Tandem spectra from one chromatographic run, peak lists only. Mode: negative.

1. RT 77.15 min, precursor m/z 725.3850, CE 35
tall (> 20 %) | 415.3304, 553.5002, 664.5729, 678.3790, 679.3892, 681.5361, 707.0751
medium (5–20 %) | 255.2295, 295.2784, 306.9582, 367.2280, 381.3079, 391.4407, 411.1447, 416.1430, 447.1774, 503.1614, 510.0313, 555.0697, 567.4723, 571.2379, 589.3849, 593.5970, 630.8896, 637.4669, 662.5339, 667.7520, 676.9904, 683.3869, 695.6489, 708.8893
short (≤ 5 %) | 297.1143, 366.1968, 399.2397, 428.9320, 601.5713

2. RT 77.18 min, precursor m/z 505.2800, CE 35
tall (> 20 %) | 413.3294, 431.3146
medium (5–20 %) | 144.9417
short (≤ 5 %) | 163.0126

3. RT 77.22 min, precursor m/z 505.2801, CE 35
tall (> 20 %) | 413.3920, 431.3154
medium (5–20 %) | 144.9865
short (≤ 5 %) | 285.2243

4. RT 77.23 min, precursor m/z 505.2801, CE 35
tall (> 20 %) | 413.3441, 414.4018, 431.3514, 432.4138
medium (5–20 %) | 144.9545
short (≤ 5 %) | 145.9379, 285.2589, 460.1175, 468.2671, 470.0112

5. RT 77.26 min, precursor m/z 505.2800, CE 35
tall (> 20 %) | 413.3857, 431.3326
medium (5–20 %) | 145.0229
short (≤ 5 %) | 163.0645, 285.2854

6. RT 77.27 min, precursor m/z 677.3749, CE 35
tall (> 20 %) | 397.1987, 415.2885
medium (5–20 %) | 235.0837, 305.0418
short (≤ 5 %) | 253.1121, 287.1140, 489.2305, 503.4340, 505.2531, 587.8868, 633.6592, 641.0573

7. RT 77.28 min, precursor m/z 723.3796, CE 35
tall (> 20 %) | 553.4749, 678.3115, 679.4122
medium (5–20 %) | 297.0761, 351.2263, 366.4345, 367.4072, 381.1772, 391.3515, 398.2226, 446.8251, 539.3161, 571.3359, 589.1321, 664.6013, 665.4373, 681.3068
short (≤ 5 %) | 240.8216, 255.1177, 269.1270, 295.1345, 299.3218, 307.1782, 397.1831, 399.1830, 411.1092, 469.3951, 519.1511, 543.5005, 615.6353, 653.4831, 666.6636, 677.2045, 689.6772, 695.7994, 707.4821

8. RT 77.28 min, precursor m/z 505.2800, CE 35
tall (> 20 %) | 413.3497, 431.3300, 432.4048
medium (5–20 %) | 414.3060
short (≤ 5 %) | 145.0004, 285.2385

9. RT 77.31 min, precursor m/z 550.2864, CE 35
tall (> 20 %) | 219.8810, 306.0632, 343.2308, 449.2021, 454.2791, 462.5607, 479.4268, 486.5864, 490.3121, 504.1987, 506.1374, 514.1606, 532.3411
medium (5–20 %) | 202.0902, 215.8201, 272.0320, 380.3360, 388.3622, 392.1060, 422.1258, 424.2004, 450.2688, 515.2546, 520.0280
short (≤ 5 %) | 369.6725, 518.1473

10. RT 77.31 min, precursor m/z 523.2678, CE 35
tall (> 20 %) | 395.4686, 463.5479, 479.2513, 485.2452, 487.2480, 505.3173
medium (5–20 %) | 295.3613, 325.9506, 327.2943, 380.4702, 391.0417, 423.2077, 461.7670, 462.6848, 469.5539, 477.3720, 485.9146, 496.4039
short (≤ 5 %) | 377.0663

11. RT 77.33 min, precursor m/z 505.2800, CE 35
tall (> 20 %) | 413.3134, 414.3459, 431.3217, 432.3487
medium (5–20 %) | 145.0122
short (≤ 5 %) | 145.9899, 163.0804, 267.9615, 279.3186, 285.2556, 460.3281, 470.1667, 488.3771

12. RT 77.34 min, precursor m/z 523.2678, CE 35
tall (> 20 %) | 191.8579, 193.2408, 230.9099, 277.2266, 338.3436, 345.1111, 383.4436, 406.2106, 414.6760, 438.3765, 442.6717, 449.4514, 476.8255, 479.3847, 485.6829, 487.1890, 504.2828, 505.0909, 505.7021, 507.6871, 508.3227
medium (5–20 %) | 295.0392, 451.2159

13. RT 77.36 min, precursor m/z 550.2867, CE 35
tall (> 20 %) | 219.7908, 454.2789, 462.0789, 490.4565, 505.4448, 513.8106
medium (5–20 %) | 201.9322, 211.9535, 225.2134, 312.2513, 398.1308, 431.2307, 460.4412, 465.4630, 470.1198, 478.5626, 487.0959, 496.3857, 514.5992, 533.7746, 535.5937
short (≤ 5 %) | 374.2053, 405.2482, 491.2215, 532.4154

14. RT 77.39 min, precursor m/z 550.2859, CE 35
tall (> 20 %) | 219.7560, 309.8384, 454.0992, 490.3510, 513.9534, 522.6476
medium (5–20 %) | 202.0502, 221.0876, 225.1108, 250.1985, 293.1763, 315.0367, 315.7856, 426.3640, 440.3218, 461.9404, 503.6574, 508.2769, 512.1089, 532.9035, 534.8524
short (≤ 5 %) | 416.3349, 467.4832, 470.1505, 487.5620, 531.4399

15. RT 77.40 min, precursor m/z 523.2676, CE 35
tall (> 20 %) | 326.0217, 449.0336, 480.2014, 485.0867, 487.5456, 505.2802
medium (5–20 %) | 321.0850, 323.3947, 333.4039, 352.1292, 367.1616, 406.9323, 417.6845, 423.0173, 465.4000, 467.2044, 477.4432, 478.7852, 486.3688, 517.6224
short (≤ 5 %) | 209.2461, 450.0184, 461.5149, 481.3651

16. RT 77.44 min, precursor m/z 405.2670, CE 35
tall (> 20 %) | 341.3577, 359.3018
medium (5–20 %) | 387.3331
short (≤ 5 %) | 203.1096, 273.2529, 276.1330, 345.1945, 361.0764, 367.3568, 377.0932

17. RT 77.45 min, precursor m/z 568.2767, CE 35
tall (> 20 %) | 407.3508, 505.4178, 522.2250, 532.1927
medium (5–20 %) | 310.7849, 332.0772, 400.0288, 417.3383, 423.2977, 476.1019, 481.4357, 482.2260, 484.1299, 488.5031, 490.4221, 504.2693, 523.1992, 524.4361, 535.2877, 549.4325, 550.5884, 559.5455
short (≤ 5 %) | 252.0905, 391.7775, 419.1071, 435.3847, 496.6910, 531.4609, 539.9179, 545.0591

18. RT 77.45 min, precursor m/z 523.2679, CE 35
tall (> 20 %) | 289.2524, 304.3652, 407.2402, 431.9000, 462.4662, 479.3295, 481.1014, 487.1998, 496.8987, 507.0617, 508.2463
medium (5–20 %) | 219.0939, 355.0374, 399.3093, 451.2425, 465.5333, 489.3332, 491.9930

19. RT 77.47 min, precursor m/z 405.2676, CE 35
tall (> 20 %) | 341.4161, 359.2907, 387.3173
short (≤ 5 %) | 313.2247, 361.0142, 367.0387, 377.4324, 389.3756

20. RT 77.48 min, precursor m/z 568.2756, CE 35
tall (> 20 %) | 311.3787, 425.1787, 505.5116, 521.9656, 525.1397, 547.1367, 550.4855, 553.0611
medium (5–20 %) | 240.2023, 279.8549, 284.2647, 330.2457, 348.0580, 366.4129, 442.9241, 485.9722, 509.3847, 549.2983, 553.7739
short (≤ 5 %) | 318.2204, 421.4066

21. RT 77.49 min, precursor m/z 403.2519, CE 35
tall (> 20 %) | 339.3649, 357.1512, 385.3371
medium (5–20 %) | 319.1087, 321.1475, 335.0259, 340.0363, 359.2789, 367.3867, 369.3690, 371.0911
short (≤ 5 %) | 144.8135, 195.2184, 204.8585, 215.0866, 240.9189, 277.0145, 280.9647, 316.0190, 329.2108, 343.1805, 345.3151, 349.2245, 355.2995, 358.4293, 383.2473

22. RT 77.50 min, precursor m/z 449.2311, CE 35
tall (> 20 %) | 152.9499
medium (5–20 %) | 170.9622, 387.3271, 402.7677, 404.2345, 413.1482, 431.0410, 431.8275
short (≤ 5 %) | 132.9839, 151.1155, 160.9507, 161.9128, 173.1466, 178.9409, 223.2584, 224.0080, 269.1340, 279.2951, 293.3025, 299.1151, 362.7953, 369.7038, 386.3919, 391.3705, 405.3619, 414.1027, 421.1354, 434.2157, 435.4597

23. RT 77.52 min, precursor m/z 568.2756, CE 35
tall (> 20 %) | 505.3799, 524.3012, 532.2614
medium (5–20 %) | 210.1124, 316.0569, 468.8754, 479.9458, 522.1520
short (≤ 5 %) | 187.2097, 197.2099, 249.0765, 257.3208, 271.0761, 306.0838, 313.3640, 422.3948, 439.3477, 471.5368, 496.0666, 501.8233, 550.4764

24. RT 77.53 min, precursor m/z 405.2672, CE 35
tall (> 20 %) | 341.3168, 359.2053, 387.4324
short (≤ 5 %) | 295.2878, 321.2997, 359.9330, 361.0568, 373.2793, 377.2713, 389.4716

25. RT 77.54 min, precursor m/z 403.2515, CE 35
tall (> 20 %) | 339.3578, 357.3321
medium (5–20 %) | 329.3278, 356.7244, 359.2012, 385.3437
short (≤ 5 %) | 144.8808, 150.9675, 198.1592, 219.1719, 231.1482, 272.8008, 287.2787, 289.2923, 299.3167, 301.2852, 319.0381, 334.7804, 341.3899, 343.3369, 345.2259, 365.3338, 367.3539, 369.3169, 370.9749, 374.3482, 394.2073, 395.2163

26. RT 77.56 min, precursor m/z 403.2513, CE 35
tall (> 20 %) | 339.3083, 357.2151, 367.2116, 385.3650
medium (5–20 %) | 369.0628, 371.2765, 387.3315
short (≤ 5 %) | 153.1160, 205.0509, 233.2075, 258.8470, 265.1479, 283.1639, 303.7387, 331.3608, 358.9890, 360.1269, 393.3090, 397.2431

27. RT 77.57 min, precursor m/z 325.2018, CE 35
tall (> 20 %) | 307.2076
medium (5–20 %) | 153.0953, 183.1215
short (≤ 5 %) | 163.1405, 197.0822, 263.1296, 281.2361, 307.8829

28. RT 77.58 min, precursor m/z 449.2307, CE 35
tall (> 20 %) | 153.0087
medium (5–20 %) | 160.9577, 389.3879, 403.1826, 430.2253, 430.9510, 431.6855
short (≤ 5 %) | 147.1515, 170.9713, 175.9223, 180.8338, 213.1540, 227.0771, 236.0665, 305.3560, 357.2763, 373.4376, 377.4367, 378.0769, 404.8506, 405.6713, 413.3621, 417.4301, 420.9217, 432.5118, 434.2838

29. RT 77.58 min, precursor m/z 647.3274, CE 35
tall (> 20 %) | 601.2656
medium (5–20 %) | 611.5503, 629.1746
short (≤ 5 %) | 411.3084, 445.5022, 489.2776, 507.5291, 527.6570, 543.4226, 561.2744, 563.3514, 573.5726, 577.5244, 579.2034, 583.7524, 603.6133, 609.0430, 613.3260

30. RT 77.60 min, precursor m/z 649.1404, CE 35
tall (> 20 %) | 602.1473, 605.2651
medium (5–20 %) | 517.0039, 575.0600, 631.3843
short (≤ 5 %) | 237.0060, 296.6917, 338.1349, 345.4067, 434.2379, 439.2849, 447.3636, 475.4581, 544.9968, 559.5490, 567.0972, 571.0364, 603.0963, 613.1144, 622.9576, 630.3788, 647.1624

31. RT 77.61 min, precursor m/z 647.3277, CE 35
tall (> 20 %) | 601.2011
medium (5–20 %) | 561.1247, 587.5382
short (≤ 5 %) | 183.1208, 217.1992, 249.0933, 255.2458, 301.0623, 303.2903, 307.0979, 341.2200, 345.0869, 455.3447, 477.3188, 541.1566, 549.1019, 563.1616, 569.0504, 574.6735, 575.9135, 582.8788, 589.9466, 605.5424, 609.8986, 611.4520, 629.3322

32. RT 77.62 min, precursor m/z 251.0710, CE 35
tall (> 20 %) | 194.1533, 207.1759, 208.1301, 209.0295, 233.1647
medium (5–20 %) | 96.9689, 138.1027, 192.8938, 205.8063, 215.0181, 223.2014, 224.1007
short (≤ 5 %) | 101.0829, 121.0758, 124.9631, 140.0863, 163.0935, 181.1902, 191.2074, 194.9976

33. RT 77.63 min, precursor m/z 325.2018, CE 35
tall (> 20 %) | 307.3289
medium (5–20 %) | 153.0443, 183.0093, 281.1425
short (≤ 5 %) | 171.1436, 176.9964, 184.0079, 197.0480, 241.0355, 261.0305, 267.2732, 279.3124, 289.2360, 297.2125, 309.1029

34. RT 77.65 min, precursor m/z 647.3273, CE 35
tall (> 20 %) | 601.3397
medium (5–20 %) | 341.3911, 629.4705
short (≤ 5 %) | 199.0333, 335.0577, 351.2612, 353.3167, 514.5544, 543.5489, 549.8617, 571.4979, 611.4205, 615.3277

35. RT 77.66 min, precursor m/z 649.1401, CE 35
tall (> 20 %) | 602.3600, 605.3444
medium (5–20 %) | 604.7111
short (≤ 5 %) | 217.0068, 218.0682, 275.0889, 293.0002, 306.2669, 329.0681, 397.3079, 449.6680, 453.2577, 455.4353, 461.4756, 463.3091, 481.5458, 486.1859, 486.8462, 509.2236, 519.0089, 521.4053, 549.4302, 556.8506, 581.1627, 585.2002, 591.3773, 603.3320, 612.1967, 630.5172, 631.3648, 644.3069

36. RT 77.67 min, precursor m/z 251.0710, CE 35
tall (> 20 %) | 207.0970, 208.1537, 221.2101, 223.1805, 233.2064, 235.0499
medium (5–20 %) | 89.0567, 96.9761, 100.9241, 137.1508, 149.0496, 161.0549, 162.9444, 180.0546, 191.1767, 195.2003, 236.1055
short (≤ 5 %) | 82.9633, 117.9097, 165.0921, 166.0505, 166.8672, 189.0412, 205.1751

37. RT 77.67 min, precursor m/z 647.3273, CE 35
tall (> 20 %) | 602.2360
medium (5–20 %) | 460.4656, 470.4468, 506.3925, 560.3098, 564.4329, 575.6085, 586.2464, 601.0751, 602.8893, 612.4266
short (≤ 5 %) | 324.2671, 336.2274, 420.3417, 446.6628, 447.9368, 449.4072, 466.5616, 482.5370, 529.2554, 534.4321, 542.4014, 552.1652, 588.1066, 604.3895, 625.0731, 630.0869, 630.7402, 642.1053

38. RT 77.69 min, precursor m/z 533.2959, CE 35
tall (> 20 %) | 251.2542, 487.1713
medium (5–20 %) | 253.2041, 459.2854, 496.3214, 497.5316
short (≤ 5 %) | 207.1555, 216.9677, 242.9391, 271.8564, 286.3017, 333.0636, 353.9881, 364.2105, 365.3937, 371.3432, 461.3420, 467.2975, 471.4844, 472.8542, 489.4367, 498.4078, 501.2375, 504.5676, 514.3701, 515.4205, 531.2950

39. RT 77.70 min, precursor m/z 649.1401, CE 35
tall (> 20 %) | 602.3054, 605.2314
medium (5–20 %) | 601.3409, 603.3597, 617.3276, 631.5804
short (≤ 5 %) | 216.9455, 244.1407, 261.8484, 278.2753, 336.2704, 339.2546, 371.0083, 402.2675, 411.0468, 414.2554, 457.2000, 485.3430, 541.5275, 561.2663, 572.2437, 575.3636, 578.8768, 581.1137, 592.4574, 630.1737

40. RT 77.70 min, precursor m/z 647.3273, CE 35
tall (> 20 %) | 602.1737
medium (5–20 %) | 217.1752, 280.2608, 602.7981, 626.3572, 629.6884, 631.3262, 639.8514
short (≤ 5 %) | 229.9503, 341.0718, 381.3732, 422.2233, 453.1221, 461.5378, 476.4087, 492.4555, 550.1437, 561.6362, 563.6075, 564.3098, 567.1625, 569.4213, 578.6338, 604.2190, 609.6807, 618.2897, 628.4028, 633.3406

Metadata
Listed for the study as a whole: Petroselinum crispum, blank sample
Acquired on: LTQ-FT (Thermo Fisher Scientific)
Run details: cultivar: Paramount; organism: Petroselinum crispum; treatment: cultivation shelf grown; tissue: shoot
Study: LC-MS analysis of parsley
Accession: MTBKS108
